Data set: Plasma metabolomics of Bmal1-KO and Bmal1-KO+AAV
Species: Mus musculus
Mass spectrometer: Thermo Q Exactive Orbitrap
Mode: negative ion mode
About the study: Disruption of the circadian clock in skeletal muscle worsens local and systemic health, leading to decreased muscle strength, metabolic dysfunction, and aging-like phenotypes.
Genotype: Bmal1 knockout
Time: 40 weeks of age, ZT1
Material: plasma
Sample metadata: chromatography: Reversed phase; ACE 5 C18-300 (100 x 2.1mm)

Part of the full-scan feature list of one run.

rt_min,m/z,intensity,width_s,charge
7.58,175.061,2.7e5,2,1
7.59,309.011,1.9e5,3,1
7.59,166.051,1.2e5,3,1
7.60,320.966,1.2e5,2,1
7.60,305.033,1.9e5,3,1
7.60,189.113,1.1e5,3,1
7.61,258.007,1.3e5,3,-
7.61,205.108,1.6e5,2,1
7.62,88.987,1.4e5,2,-
7.63,245.012,9.7e4,3,1
7.63,409.080,1.2e5,3,1
7.64,204.030,2.8e5,3,1
7.64,190.054,1.7e5,3,1
7.64,219.027,1.4e5,3,1
7.64,163.040,1.1e5,2,-
7.64,239.009,1.2e5,2,1
7.64,266.028,1.2e5,2,1
7.64,179.038,1.1e5,3,1
7.64,299.033,1.0e5,4,-
7.65,317.025,2.1e5,2,1
7.65,293.078,1.6e5,2,1
7.65,385.090,1.5e5,2,1
7.65,293.063,1.4e5,3,1
7.65,293.124,7.2e5,2,1
7.65,242.049,3.3e5,2,1
7.66,350.976,1.6e5,3,1
7.66,227.103,1.5e5,2,1
7.66,343.066,9.6e4,2,1
7.67,246.991,7.0e5,2,1
7.67,123.045,2.0e5,2,1
7.67,195.113,2.0e5,2,1
7.67,189.113,1.6e5,3,1
7.68,171.012,4.5e5,3,1
7.68,127.022,3.5e5,3,1
7.68,236.983,1.0e5,3,-
7.68,190.928,5.2e5,3,1
7.68,146.938,4.9e5,3,-
7.68,160.842,2.3e5,1,-
7.68,162.839,2.2e5,2,-
7.68,215.032,1.5e5,2,-
